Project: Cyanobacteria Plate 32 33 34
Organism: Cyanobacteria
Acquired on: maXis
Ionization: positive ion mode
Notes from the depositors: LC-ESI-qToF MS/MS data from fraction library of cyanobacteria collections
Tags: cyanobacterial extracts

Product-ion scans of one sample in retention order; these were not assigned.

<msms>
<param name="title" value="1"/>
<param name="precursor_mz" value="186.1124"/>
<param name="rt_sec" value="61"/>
<mzs>115.9864 124.9904 133.9949 134.9942 136.9200 138.9342 144.9872 145.9872 152.9516 153.9586 154.9922 155.9914 167.9383 169.9321</mzs>
<intensities>28 31 21 22 32 18 34 30 22 65 100 67 36 22</intensities>
</msms>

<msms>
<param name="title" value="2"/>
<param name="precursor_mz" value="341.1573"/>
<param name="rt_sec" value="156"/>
<mzs>126.0927 169.0520 171.0878 189.1013 195.0965 197.1248 223.1073 265.0723 311.0737 312.0753 322.1397 339.1511 341.1582</mzs>
<intensities>7 6 4 6 23 8 7 4 23 13 4 13 100</intensities>
</msms>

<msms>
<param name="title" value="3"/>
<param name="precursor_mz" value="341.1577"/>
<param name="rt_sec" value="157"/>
<mzs>146.0921 161.0934 185.0479 195.0982 230.0702 239.1496 280.1406 311.0711 322.2473 339.1428 341.1569</mzs>
<intensities>8 7 4 10 4 5 5 17 5 11 100</intensities>
</msms>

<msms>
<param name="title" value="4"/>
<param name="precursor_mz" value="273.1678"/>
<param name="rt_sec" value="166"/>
<mzs>91.0561 105.0699 107.0492 107.0841 133.1001 137.0948 161.0950 179.1068 191.0387 197.1178 198.1242 242.1140 255.1364 273.1671</mzs>
<intensities>11 19 15 10 18 10 14 28 10 100 13 9 14 90</intensities>
</msms>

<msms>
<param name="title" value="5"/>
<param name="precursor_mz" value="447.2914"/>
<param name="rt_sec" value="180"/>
<mzs>105.0700 119.0847 135.0777 149.0220 185.1117 193.0511 199.1494 237.0737 245.1176 251.1232 261.1288 412.2851 445.2717 447.2913</mzs>
<intensities>17 9 10 11 9 9 9 19 8 11 8 9 9 100</intensities>
</msms>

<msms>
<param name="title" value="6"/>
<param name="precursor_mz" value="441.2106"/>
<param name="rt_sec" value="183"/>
<mzs>131.0845 165.0915 167.1160 169.1010 211.1119 231.1335 250.1575 269.1523 271.1322 363.1969 423.2448 439.1918 439.2299 441.2107</mzs>
<intensities>5 3 5 4 4 4 4 5 5 4 5 7 5 100</intensities>
</msms>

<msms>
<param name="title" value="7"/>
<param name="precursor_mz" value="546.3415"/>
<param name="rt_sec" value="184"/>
<mzs>111.0460 133.0641 133.1031 135.0811 147.0810 151.0749 180.0596 235.1285 302.1726 394.2496 417.2586 444.2776 543.3125 546.3416</mzs>
<intensities>8 6 7 7 9 8 7 8 8 6 8 12 6 100</intensities>
</msms>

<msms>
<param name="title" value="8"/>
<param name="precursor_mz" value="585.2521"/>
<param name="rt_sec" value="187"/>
<mzs>105.0682 111.0467 155.0695 173.0781 195.0538 213.1259 217.1064 241.1057 242.1203 341.1238 369.1506 413.1800 439.1947 585.2512</mzs>
<intensities>6 5 7 4 4 7 8 5 4 6 8 9 7 100</intensities>
</msms>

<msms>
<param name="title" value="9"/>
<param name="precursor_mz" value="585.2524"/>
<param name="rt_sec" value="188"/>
<mzs>111.0442 147.1030 155.0696 161.1312 173.0794 213.0716 369.1517 395.1694 396.1664 413.1794 414.1780 439.1931 440.1956 585.2511</mzs>
<intensities>2 2 5 2 5 3 8 4 3 11 3 3 2 100</intensities>
</msms>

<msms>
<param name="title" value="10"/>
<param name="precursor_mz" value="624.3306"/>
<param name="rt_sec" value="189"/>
<mzs>243.1750 316.1113 326.0991 403.1449 413.1303 431.1407 432.1415 501.2540 578.3060 588.2905 605.3141 606.3104 622.0289 624.3298</mzs>
<intensities>65 32 22 28 54 100 25 22 22 52 36 26 34 30</intensities>
</msms>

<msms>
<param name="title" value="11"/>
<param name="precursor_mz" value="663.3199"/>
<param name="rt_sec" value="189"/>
<mzs>139.0727 227.1425 257.1896 285.1075 345.1626 346.1746 353.2251 377.2282 420.1803 518.1445 645.1865 661.3041 661.3742 663.3195</mzs>
<intensities>11 11 10 10 10 9 10 15 10 13 9 17 10 100</intensities>
</msms>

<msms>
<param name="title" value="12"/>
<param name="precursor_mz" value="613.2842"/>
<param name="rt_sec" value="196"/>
<mzs>173.0798 181.0986 235.1502 241.1165 245.1351 271.1474 305.1697 368.1539 369.1542 395.1675 441.2149 467.2262 599.3521 613.2849</mzs>
<intensities>3 4 3 3 4 3 4 3 13 8 7 6 4 100</intensities>
</msms>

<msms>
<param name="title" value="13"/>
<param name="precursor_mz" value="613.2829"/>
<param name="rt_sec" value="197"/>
<mzs>131.0914 150.0890 155.0701 173.0795 241.1015 369.1516 370.1562 395.1646 441.2125 442.2139 467.2269 611.2662 611.3014 613.2842</mzs>
<intensities>4 3 8 8 4 14 3 7 11 5 5 4 4 100</intensities>
</msms>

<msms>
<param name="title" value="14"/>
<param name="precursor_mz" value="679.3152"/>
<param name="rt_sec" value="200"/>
<mzs>107.0839 188.0589 331.1893 345.1239 347.1750 367.2480 373.1916 389.2213 425.1619 453.1344 481.1668 487.2922 659.3256 679.3120</mzs>
<intensities>5 5 6 5 8 7 5 8 28 5 8 5 6 100</intensities>
</msms>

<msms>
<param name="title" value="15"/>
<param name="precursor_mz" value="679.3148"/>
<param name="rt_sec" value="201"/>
<mzs>213.0917 269.1089 289.1765 335.1802 351.1948 353.2336 367.2463 368.2468 389.2257 425.1642 426.1679 636.2985 677.2976 679.3149</mzs>
<intensities>9 9 11 13 9 9 20 9 14 19 16 10 13 100</intensities>
</msms>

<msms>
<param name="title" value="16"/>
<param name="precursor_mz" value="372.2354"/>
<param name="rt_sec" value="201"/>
<mzs>105.0688 123.0434 133.1003 145.1020 149.0962 151.1114 171.1109 173.0800 277.2094 293.1257 356.2205 357.2290 370.2766 372.2345</mzs>
<intensities>8 11 6 6 6 5 6 9 4 4 9 5 6 100</intensities>
</msms>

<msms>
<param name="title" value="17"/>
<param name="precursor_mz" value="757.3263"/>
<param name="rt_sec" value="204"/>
<mzs>155.0709 217.1082 333.1997 369.1506 385.1455 389.2282 411.1641 413.1790 439.1928 440.1941 541.2271 585.2501 586.2550 757.3256</mzs>
<intensities>11 7 6 9 9 7 7 12 7 6 14 8 7 100</intensities>
</msms>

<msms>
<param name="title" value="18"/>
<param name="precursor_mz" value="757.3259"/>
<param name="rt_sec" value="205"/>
<mzs>171.1162 173.0805 175.1085 369.1547 386.1552 389.2273 397.1793 411.1674 413.1757 439.1947 541.2300 585.2506 586.2598 757.3251</mzs>
<intensities>5 7 5 6 5 6 5 7 7 8 9 6 5 100</intensities>
</msms>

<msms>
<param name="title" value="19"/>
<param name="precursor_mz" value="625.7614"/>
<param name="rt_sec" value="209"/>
<mzs>137.0624 140.1063 249.1485 267.1588 321.1673 322.1702 329.1716 330.1793 331.1874 334.1754 335.2100 373.1206 605.3230 623.3342</mzs>
<intensities>9 9 18 24 100 13 34 12 69 10 8 10 8 11</intensities>
</msms>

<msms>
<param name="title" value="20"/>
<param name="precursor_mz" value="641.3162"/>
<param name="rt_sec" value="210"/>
<mzs>107.0807 137.0580 157.0643 249.1481 291.1946 300.1872 321.1683 331.1854 333.2004 345.1650 347.1862 369.1516 423.2023 641.3160</mzs>
<intensities>3 3 3 3 3 2 7 5 8 11 4 3 4 100</intensities>
</msms>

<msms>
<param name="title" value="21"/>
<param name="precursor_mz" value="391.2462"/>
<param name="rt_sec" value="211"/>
<mzs>115.0751 129.0896 147.1004 149.0250 195.0984 200.1644 261.1660 262.1789 281.1205 291.1934 375.2317 389.1921 389.2301 391.2470</mzs>
<intensities>13 14 28 10 6 6 16 12 9 6 10 8 14 100</intensities>
</msms>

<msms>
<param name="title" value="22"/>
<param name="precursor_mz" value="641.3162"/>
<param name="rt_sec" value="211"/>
<mzs>127.1105 147.0750 159.0798 321.1642 329.1734 331.1924 332.1865 333.1654 333.2036 334.2221 345.1666 345.1964 423.2025 641.3160</mzs>
<intensities>5 4 5 13 8 12 8 4 23 6 5 7 6 100</intensities>
</msms>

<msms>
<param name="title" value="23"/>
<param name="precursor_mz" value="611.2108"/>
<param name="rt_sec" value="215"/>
<mzs>167.0265 214.0304 231.0577 232.0431 255.0588 273.0708 283.0537 386.0630 437.0702 525.1383 527.1353 543.1476 544.1479 545.1476</mzs>
<intensities>15 16 26 18 16 12 17 12 9 29 10 100 29 15</intensities>
</msms>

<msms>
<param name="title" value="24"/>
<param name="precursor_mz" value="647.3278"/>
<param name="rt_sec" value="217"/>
<mzs>119.0841 143.0830 321.1654 333.2005 334.2092 335.1830 335.2201 347.1850 411.1261 437.1376 604.3185 619.3280 629.3201 647.3248</mzs>
<intensities>6 7 6 21 9 9 32 9 7 7 8 7 7 100</intensities>
</msms>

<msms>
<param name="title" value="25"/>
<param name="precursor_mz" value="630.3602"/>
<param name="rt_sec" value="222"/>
<mzs>222.2201 223.2238 224.2264 252.2328 570.3381 581.3423 598.3506 599.3571 600.3483 609.3406 626.3431 627.3507 628.3525 630.3614</mzs>
<intensities>35 33 13 14 8 10 12 24 8 21 13 100 27 31</intensities>
</msms>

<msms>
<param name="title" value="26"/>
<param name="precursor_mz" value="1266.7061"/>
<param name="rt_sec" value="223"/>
<mzs>252.2312 346.1203 589.3207 597.3498 607.3320 608.3428 625.3433 626.3477 627.3492 642.3716 644.3227 647.3237 648.3301 1249.6799</mzs>
<intensities>7 6 4 14 10 4 93 34 8 6 6 100 15 4</intensities>
</msms>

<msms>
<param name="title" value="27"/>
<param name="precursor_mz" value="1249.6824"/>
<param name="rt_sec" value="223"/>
<mzs>222.2216 252.2322 318.1288 328.1131 346.1239 579.3380 589.3221 597.3495 598.3516 607.3332 608.3361 625.3464 626.3483 627.3493</mzs>
<intensities>4 11 3 4 4 5 4 12 3 12 5 100 42 8</intensities>
</msms>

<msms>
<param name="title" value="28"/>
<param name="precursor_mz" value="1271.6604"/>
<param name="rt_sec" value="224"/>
<mzs>252.2310 597.3496 607.3322 625.3421 626.3459 627.3431 644.3232 644.8215 647.3259 648.3278 649.3315 1271.6609</mzs>
<intensities>3 2 3 15 11 2 4 2 100 28 10 3</intensities>
</msms>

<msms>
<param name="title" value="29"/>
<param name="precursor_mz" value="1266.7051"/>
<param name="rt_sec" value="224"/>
<mzs>252.2319 346.1245 597.3489 607.3319 625.3450 626.3428 627.3490 642.3704 643.3726 644.3132 644.8173 647.3267 648.3248 1249.6777</mzs>
<intensities>6 4 8 9 100 27 5 8 4 6 5 78 12 4</intensities>
</msms>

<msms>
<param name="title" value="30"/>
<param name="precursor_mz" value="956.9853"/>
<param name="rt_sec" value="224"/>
<mzs>607.3340 608.3322 625.3451 625.4156 626.3437 644.3166 644.8159 645.3171 646.8320 647.3265 648.3262 649.3300 956.9788</mzs>
<intensities>5 2 25 3 8 19 5 5 4 100 32 6 2</intensities>
</msms>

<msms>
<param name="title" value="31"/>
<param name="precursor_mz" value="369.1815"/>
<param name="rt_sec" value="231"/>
<mzs>157.0671 221.1143 268.2639 289.1426 309.0828 317.2088 331.1877 333.2043 334.2090 335.2138 350.1595 367.1710 367.2157 369.1809</mzs>
<intensities>6 17 21 5 7 5 15 100 10 5 6 8 7 44</intensities>
</msms>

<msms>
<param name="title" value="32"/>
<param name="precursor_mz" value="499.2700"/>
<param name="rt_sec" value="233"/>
<mzs>105.0709 131.0891 185.1009 387.1677 419.1900 481.2304 497.2933 499.2706</mzs>
<intensities>2 2 3 3 3 2 2 100</intensities>
</msms>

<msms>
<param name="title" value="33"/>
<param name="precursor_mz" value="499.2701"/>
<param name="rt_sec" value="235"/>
<mzs>127.0753 135.0824 169.0984 183.0806 343.1277 419.1843 465.1407 497.2866 499.2693</mzs>
<intensities>5 6 4 5 5 4 3 4 100</intensities>
</msms>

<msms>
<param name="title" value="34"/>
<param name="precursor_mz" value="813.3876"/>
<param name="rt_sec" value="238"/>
<mzs>173.0798 205.1035 281.1091 395.1651 437.1958 441.2107 468.2322 569.2571 595.2744 810.2678 813.3856</mzs>
<intensities>9 5 6 6 9 5 7 16 11 5 100</intensities>
</msms>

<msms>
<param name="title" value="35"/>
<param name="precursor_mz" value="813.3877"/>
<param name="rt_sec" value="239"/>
<mzs>155.0679 393.2022 397.1885 437.1876 441.2165 569.2557 595.2825 641.3138 811.3790 813.3890</mzs>
<intensities>7 6 6 9 7 8 10 6 5 100</intensities>
</msms>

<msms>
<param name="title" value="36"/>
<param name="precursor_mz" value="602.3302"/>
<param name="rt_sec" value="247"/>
<mzs>191.1058 208.1319 276.1229 291.1479 335.2190 338.2113 373.1287 398.2309 452.2754 482.2874 525.1073 542.3110 583.3581 602.3307</mzs>
<intensities>9 10 31 8 9 10 8 12 10 12 9 17 14 100</intensities>
</msms>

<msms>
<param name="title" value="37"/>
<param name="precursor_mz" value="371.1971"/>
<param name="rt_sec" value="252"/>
<mzs>125.0948 129.0724 221.1166 235.1296 268.2644 277.2170 293.2099 333.2051 334.2067 335.2191 336.2237 337.2251 369.1832 371.1963</mzs>
<intensities>10 7 16 10 16 6 23 8 7 100 25 9 18 99</intensities>
</msms>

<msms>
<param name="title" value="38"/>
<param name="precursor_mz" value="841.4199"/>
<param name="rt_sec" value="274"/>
<mzs>173.1321 183.1035 201.1187 349.2042 487.2896 489.3056 837.4085 841.4180</mzs>
<intensities>5 8 5 8 5 7 5 100</intensities>
</msms>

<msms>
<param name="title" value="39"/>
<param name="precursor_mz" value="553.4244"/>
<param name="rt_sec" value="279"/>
<mzs>117.0685 119.0839 129.0702 143.0840 147.1149 157.1008 171.1193 173.1307 181.0995 185.1308 483.3459 517.3979 535.4135 553.4250</mzs>
<intensities>10 9 9 9 7 8 14 9 7 8 10 10 15 100</intensities>
</msms>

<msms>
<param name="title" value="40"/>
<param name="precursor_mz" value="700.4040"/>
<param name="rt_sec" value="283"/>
<mzs>164.1098 333.1752 351.2224 359.2132 364.2022 365.2315 366.2426 391.1893 601.3354 672.3923 700.4036</mzs>
<intensities>4 5 8 6 5 6 4 7 4 4 100</intensities>
</msms>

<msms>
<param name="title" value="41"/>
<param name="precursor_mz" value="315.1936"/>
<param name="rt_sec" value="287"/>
<mzs>105.0690 107.0508 109.1025 145.0976 149.0174 149.0613 149.1328 296.2271 299.2001 313.1856 313.3201 315.1921</mzs>
<intensities>6 6 6 6 6 11 9 8 13 12 8 100</intensities>
</msms>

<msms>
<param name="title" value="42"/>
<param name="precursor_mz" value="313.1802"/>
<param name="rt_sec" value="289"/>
<mzs>121.0677 165.1264 167.1059 171.1001 189.1124 193.1232 211.1321 249.1471 275.1982 276.2031 293.2118 294.2147 295.2174 313.1811</mzs>
<intensities>4 2 3 3 3 3 4 3 8 3 100 31 5 3</intensities>
</msms>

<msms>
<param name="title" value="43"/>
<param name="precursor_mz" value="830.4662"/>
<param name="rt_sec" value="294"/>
<mzs>119.0833 291.1928 353.1503 575.3633 646.3372 708.3602 731.4036 830.4654</mzs>
<intensities>8 7 6 4 9 6 10 100</intensities>
</msms>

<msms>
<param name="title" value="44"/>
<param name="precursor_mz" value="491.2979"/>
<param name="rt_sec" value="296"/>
<mzs>123.1144 130.0937 204.0835 231.1541 237.2196 238.2283 291.1907 311.2564 329.2698 343.1783 447.1731 491.2977</mzs>
<intensities>3 3 3 4 4 4 5 8 4 4 3 100</intensities>
</msms>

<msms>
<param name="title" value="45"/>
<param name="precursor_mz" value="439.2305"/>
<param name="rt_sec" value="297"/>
<mzs>148.0795 231.1760 363.2135 364.2175 399.2382 407.2797 408.2254 425.2871 436.2683 437.2178 439.2295</mzs>
<intensities>5 3 13 3 3 3 3 10 3 3 100</intensities>
</msms>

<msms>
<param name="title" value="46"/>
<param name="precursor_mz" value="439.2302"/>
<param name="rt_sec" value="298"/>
<mzs>133.0898 175.1127 177.1155 221.1119 359.2174 363.2124 399.2331 425.2886 436.2696 439.2301</mzs>
<intensities>5 5 3 5 3 4 3 15 7 100</intensities>
</msms>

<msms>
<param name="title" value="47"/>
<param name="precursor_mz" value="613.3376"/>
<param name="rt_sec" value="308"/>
<mzs>115.0794 315.1926 316.1921 342.2160 343.2287 436.3492 611.3719 613.3364</mzs>
<intensities>3 14 3 3 3 3 3 100</intensities>
</msms>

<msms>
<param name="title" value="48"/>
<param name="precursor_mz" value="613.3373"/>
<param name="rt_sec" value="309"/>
<mzs>193.0951 230.1439 291.1920 315.1933 347.1889 481.2605 498.2832 610.3672 611.3047 611.3715 613.3378</mzs>
<intensities>2 3 5 5 4 3 4 3 3 4 100</intensities>
</msms>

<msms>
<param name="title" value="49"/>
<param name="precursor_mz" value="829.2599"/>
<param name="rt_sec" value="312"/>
<mzs>463.1446 464.1468 492.1419 493.1454 681.2170 682.2260 683.2212 709.2164 710.2227 711.2133 737.2133 738.2140 739.2116 829.2610</mzs>
<intensities>15 13 21 13 27 11 14 35 19 11 100 23 26 25</intensities>
</msms>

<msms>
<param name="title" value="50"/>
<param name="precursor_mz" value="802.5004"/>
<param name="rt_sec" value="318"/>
<mzs>349.1606 409.1995 475.3143 798.5475 799.5451 802.5008</mzs>
<intensities>6 5 6 7 6 100</intensities>
</msms>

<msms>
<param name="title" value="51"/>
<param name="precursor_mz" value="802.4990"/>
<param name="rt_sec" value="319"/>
<mzs>97.0268 121.0654 235.1385 799.5588 800.3104 802.5000</mzs>
<intensities>8 7 5 5 4 100</intensities>
</msms>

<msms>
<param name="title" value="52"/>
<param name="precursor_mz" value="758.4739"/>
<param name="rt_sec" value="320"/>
<mzs>149.0917 175.1502 243.1278 754.5228 755.4627 755.5223 758.4724</mzs>
<intensities>2 3 3 7 2 2 100</intensities>
</msms>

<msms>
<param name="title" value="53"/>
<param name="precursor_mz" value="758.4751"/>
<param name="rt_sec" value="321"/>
<mzs>133.0931 179.1080 234.1940 507.2834 754.5253 755.4191 755.5226 756.5176 758.4748</mzs>
<intensities>2 2 2 2 4 2 3 4 100</intensities>
</msms>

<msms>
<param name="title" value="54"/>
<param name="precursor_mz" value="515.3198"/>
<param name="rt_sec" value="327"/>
<mzs>121.0652 133.0844 135.0774 147.0845 165.0913 177.1121 233.1913 277.2156 315.1837 321.2387 403.2318 403.2949 404.2363 515.3185</mzs>
<intensities>19 27 10 10 17 32 18 33 11 22 49 10 10 100</intensities>
</msms>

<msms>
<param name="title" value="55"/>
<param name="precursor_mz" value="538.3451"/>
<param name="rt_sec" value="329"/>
<mzs>111.0418 127.0361 155.0681 156.0757 171.0630 186.0866 199.0947 215.0899 271.1527 287.1473 303.1414 425.2150 465.2458 538.3460</mzs>
<intensities>1 2 1 2 3 1 3 2 1 2 1 2 1 100</intensities>
</msms>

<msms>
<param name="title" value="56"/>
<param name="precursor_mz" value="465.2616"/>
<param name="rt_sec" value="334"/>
<mzs>121.0636 133.0855 176.1053 255.1434 277.1594 399.2457 449.3683 465.2606</mzs>
<intensities>4 6 7 11 12 4 5 100</intensities>
</msms>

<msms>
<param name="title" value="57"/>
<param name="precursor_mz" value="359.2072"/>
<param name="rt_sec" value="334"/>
<mzs>105.0694 121.0633 145.0165 163.1193 203.0833 207.0515 227.1312 228.1306 242.1317 279.1927 287.2016 305.2155 323.1800 341.1873</mzs>
<intensities>34 41 22 23 32 32 100 46 21 41 21 29 37 22</intensities>
</msms>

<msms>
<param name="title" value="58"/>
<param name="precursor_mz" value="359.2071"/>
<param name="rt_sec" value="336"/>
<mzs>121.0642 228.1308 277.2148 279.1916 305.2126 344.2906 357.1994</mzs>
<intensities>50 69 54 100 86 51 70</intensities>
</msms>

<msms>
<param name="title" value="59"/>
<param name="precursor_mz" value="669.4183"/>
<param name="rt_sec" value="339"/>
<mzs>134.0956 243.1227 258.1492 259.1519 269.1507 352.1764 371.1665 414.2608 541.2388 666.4743 669.4195</mzs>
<intensities>3 3 10 3 2 3 4 3 2 4 100</intensities>
</msms>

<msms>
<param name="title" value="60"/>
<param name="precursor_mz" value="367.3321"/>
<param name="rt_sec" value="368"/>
<mzs>119.0883 122.0963 130.0768 140.1071 141.0768 141.1089 157.1347 257.1384 348.2901 349.2699 365.1445 365.2707 367.3318</mzs>
<intensities>4 3 3 100 3 10 40 4 3 2 4 3 98</intensities>
</msms>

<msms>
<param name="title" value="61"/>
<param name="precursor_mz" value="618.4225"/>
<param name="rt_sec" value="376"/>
<mzs>131.0704 157.1006 175.0963 177.1096 299.1740 317.2075 319.2254 320.2286 342.2130 393.9709 618.4229</mzs>
<intensities>6 4 7 4 4 5 100 35 4 4 36</intensities>
</msms>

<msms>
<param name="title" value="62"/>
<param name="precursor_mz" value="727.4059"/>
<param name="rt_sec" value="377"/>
<mzs>115.0744 211.1357 385.1750 431.2282 572.3458 611.3505 612.3406 688.4168 727.4067</mzs>
<intensities>4 2 3 3 2 3 2 3 100</intensities>
</msms>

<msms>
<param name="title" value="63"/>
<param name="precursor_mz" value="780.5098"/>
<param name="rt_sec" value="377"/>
<mzs>121.0650 147.0791 173.1046 233.1889 234.1959 277.2169 306.1964 487.3156 777.3185 777.4115 777.4849 778.3280 778.5336 780.5086</mzs>
<intensities>9 13 8 21 7 19 7 6 10 5 7 17 8 100</intensities>
</msms>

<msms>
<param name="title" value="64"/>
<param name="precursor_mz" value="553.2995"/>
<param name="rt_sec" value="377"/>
<mzs>151.0764 254.1032 259.1135 319.2255 465.2496 551.3554 553.3006</mzs>
<intensities>4 3 2 3 3 60 100</intensities>
</msms>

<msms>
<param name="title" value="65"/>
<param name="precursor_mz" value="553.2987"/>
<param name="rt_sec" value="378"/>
<mzs>161.0986 171.0612 172.0966 173.0983 215.0872 254.0995 273.0982 303.1415 311.1494 465.2509 466.2504 550.3522 551.3544 553.2990</mzs>
<intensities>3 2 3 4 3 3 2 2 4 2 2 2 38 100</intensities>
</msms>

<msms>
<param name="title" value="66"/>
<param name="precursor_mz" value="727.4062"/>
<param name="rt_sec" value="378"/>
<mzs>115.0743 202.1242 727.4075</mzs>
<intensities>6 5 100</intensities>
</msms>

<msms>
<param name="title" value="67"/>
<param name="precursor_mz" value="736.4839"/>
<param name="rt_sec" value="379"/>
<mzs>121.0667 133.0842 135.0824 147.0800 165.0942 175.0900 205.1053 209.1124 233.1879 234.1970 277.2171 719.4479 734.4164 736.4839</mzs>
<intensities>11 8 8 7 11 9 6 7 26 7 13 6 6 100</intensities>
</msms>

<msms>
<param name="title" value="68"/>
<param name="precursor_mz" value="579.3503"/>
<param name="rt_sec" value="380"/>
<mzs>133.0887 173.0802 339.2919 499.2615 576.3992 577.3747 579.3500</mzs>
<intensities>4 5 4 3 4 8 100</intensities>
</msms>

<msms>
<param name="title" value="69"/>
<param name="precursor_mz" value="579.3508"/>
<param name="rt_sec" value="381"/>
<mzs>131.0854 576.3987 577.3589 579.3503</mzs>
<intensities>9 10 4 100</intensities>
</msms>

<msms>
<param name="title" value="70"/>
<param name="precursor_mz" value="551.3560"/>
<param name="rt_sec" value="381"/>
<mzs>172.0965 173.0957 254.1001 531.3705 551.3547</mzs>
<intensities>5 6 8 6 100</intensities>
</msms>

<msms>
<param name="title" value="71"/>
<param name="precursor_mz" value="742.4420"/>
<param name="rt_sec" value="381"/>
<mzs>385.1730 738.4819 742.4408</mzs>
<intensities>9 12 100</intensities>
</msms>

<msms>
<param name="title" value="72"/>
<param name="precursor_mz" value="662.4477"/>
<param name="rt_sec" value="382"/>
<mzs>121.0647 133.0856 147.0790 165.0911 177.1135 207.1370 233.1888 234.1938 277.2163 278.2228 321.2374 447.2537 559.3817 662.4478</mzs>
<intensities>8 9 5 6 4 2 17 4 15 3 2 2 4 100</intensities>
</msms>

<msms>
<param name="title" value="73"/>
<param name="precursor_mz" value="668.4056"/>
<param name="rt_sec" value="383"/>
<mzs>289.1454 319.2199 320.2235 346.2776 375.2482 532.2249 664.4446 665.4570 668.4045</mzs>
<intensities>9 8 7 8 6 6 6 8 100</intensities>
</msms>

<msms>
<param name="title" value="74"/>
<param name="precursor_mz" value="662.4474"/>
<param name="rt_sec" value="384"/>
<mzs>121.0646 122.0693 133.0842 147.0831 165.0917 177.1115 221.1398 233.1890 245.1441 277.2141 319.2253 403.2381 559.3906 662.4461</mzs>
<intensities>9 6 10 5 9 8 4 31 5 13 4 4 7 100</intensities>
</msms>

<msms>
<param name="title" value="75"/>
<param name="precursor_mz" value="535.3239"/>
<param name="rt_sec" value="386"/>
<mzs>135.0787 213.0758 242.2878 323.2617 357.3015 533.3445 535.3253</mzs>
<intensities>4 4 4 4 5 11 100</intensities>
</msms>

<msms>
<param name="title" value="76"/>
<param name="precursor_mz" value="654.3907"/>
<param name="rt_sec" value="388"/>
<mzs>165.0882 243.0847 257.1296 541.2625 583.2136 609.4003 651.3575 651.4449 652.4051 654.3898</mzs>
<intensities>3 5 3 7 5 4 4 6 3 100</intensities>
</msms>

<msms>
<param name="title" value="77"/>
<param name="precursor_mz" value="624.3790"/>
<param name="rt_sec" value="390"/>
<mzs>107.0493 121.0634 185.0801 213.0679 230.0776 239.1722 389.1804 515.3117 540.0116 620.4260 621.4393 622.0255 622.3633 624.3781</mzs>
<intensities>4 5 4 4 5 5 4 4 5 4 7 22 4 100</intensities>
</msms>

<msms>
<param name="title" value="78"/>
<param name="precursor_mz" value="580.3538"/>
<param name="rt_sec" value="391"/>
<mzs>165.0956 241.1069 241.1519 259.1192 271.1548 373.1863 447.2753 493.3123 577.3110 577.4113 577.8833 580.3544</mzs>
<intensities>3 5 3 3 3 3 4 4 5 3 3 100</intensities>
</msms>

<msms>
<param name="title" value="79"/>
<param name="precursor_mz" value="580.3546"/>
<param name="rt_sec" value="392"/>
<mzs>213.0715 215.0823 301.1386 493.3082 533.3428 577.4078 578.3452 578.4103 580.3545</mzs>
<intensities>7 4 4 6 6 9 6 9 100</intensities>
</msms>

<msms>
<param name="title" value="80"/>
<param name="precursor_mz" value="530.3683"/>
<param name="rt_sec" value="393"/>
<mzs>121.0658 131.0719 133.0848 135.0788 147.0824 147.1066 148.0812 165.0914 209.1166 233.1915 315.1822 427.3053 428.3076 530.3691</mzs>
<intensities>9 5 8 9 7 4 4 9 10 14 20 19 16 100</intensities>
</msms>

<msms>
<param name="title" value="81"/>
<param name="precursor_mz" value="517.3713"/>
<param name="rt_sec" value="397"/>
<mzs>109.1034 278.2199 515.2889 515.3577 517.3721</mzs>
<intensities>4 4 4 8 100</intensities>
</msms>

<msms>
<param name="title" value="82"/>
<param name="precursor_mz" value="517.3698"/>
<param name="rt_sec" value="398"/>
<mzs>105.0704 109.0650 121.0640 135.0812 147.0796 209.1182 233.1880 277.2124 359.2059 417.2398 471.3293 497.3362 517.3719</mzs>
<intensities>8 5 5 6 5 5 11 5 7 5 15 7 100</intensities>
</msms>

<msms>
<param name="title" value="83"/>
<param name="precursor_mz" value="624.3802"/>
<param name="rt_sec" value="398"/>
<mzs>135.0795 213.1687 252.2300 257.1905 405.4062 423.4177 425.3462 459.4404 460.4483 461.3594 526.4255 544.4349 622.0272 624.3808</mzs>
<intensities>11 16 17 13 18 11 20 45 27 17 12 13 48 100</intensities>
</msms>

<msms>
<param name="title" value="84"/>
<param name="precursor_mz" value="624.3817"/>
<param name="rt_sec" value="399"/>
<mzs>172.0939 405.4105 423.4208 429.3784 441.4221 443.3480 459.4438 461.3597 526.4304 540.0012 621.3605 621.4424 622.0269 624.3818</mzs>
<intensities>17 20 13 17 15 14 32 19 23 15 20 17 51 100</intensities>
</msms>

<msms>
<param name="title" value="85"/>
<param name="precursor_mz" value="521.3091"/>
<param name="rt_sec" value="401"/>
<mzs>139.0339 145.0968 155.0324 199.0570 216.0597 271.1157 271.1480 409.1837 410.1867 518.3723 519.3727 521.3096</mzs>
<intensities>2 2 3 2 2 2 3 2 2 6 2 100</intensities>
</msms>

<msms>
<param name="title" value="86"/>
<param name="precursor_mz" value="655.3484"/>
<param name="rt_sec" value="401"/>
<mzs>115.0754 143.0900 461.3694 481.2494 653.3832 653.5103 655.3474</mzs>
<intensities>4 7 4 5 28 7 100</intensities>
</msms>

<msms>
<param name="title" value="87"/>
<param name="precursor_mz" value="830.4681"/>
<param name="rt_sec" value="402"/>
<mzs>452.2198 535.1835 646.3475 647.3502 713.3968 714.3983 731.4003 732.4041 809.4812 826.4899 827.4955 828.4980 830.4672</mzs>
<intensities>6 3 9 7 6 5 4 5 8 4 5 8 100</intensities>
</msms>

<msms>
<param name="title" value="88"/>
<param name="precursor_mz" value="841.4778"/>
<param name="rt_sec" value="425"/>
<mzs>275.2136 379.2086 523.3525 721.4426 722.4549 725.4224 838.5164 839.5107 841.4782</mzs>
<intensities>3 5 4 5 4 3 4 6 100</intensities>
</msms>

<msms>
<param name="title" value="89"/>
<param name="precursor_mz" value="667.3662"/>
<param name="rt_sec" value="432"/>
<mzs>95.0863 227.1280 319.2272 379.2091 539.2803 607.3366 664.4136 664.4859 665.3636 667.3666</mzs>
<intensities>3 2 2 4 2 3 2 3 2 100</intensities>
</msms>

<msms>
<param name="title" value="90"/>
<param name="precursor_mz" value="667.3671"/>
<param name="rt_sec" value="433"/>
<mzs>171.1132 189.1156 268.8516 314.2786 319.2298 484.3714 665.3913 667.3660</mzs>
<intensities>5 5 7 7 6 5 7 100</intensities>
</msms>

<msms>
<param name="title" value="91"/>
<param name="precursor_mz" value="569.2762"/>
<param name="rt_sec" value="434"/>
<mzs>371.2294 395.2238 409.1987 421.2371 423.2174 424.2266 479.2469 481.2245 494.2649 495.2677 496.2458 553.4274 567.2947 569.2764</mzs>
<intensities>23 6 5 7 8 4 5 8 5 7 10 9 49 100</intensities>
</msms>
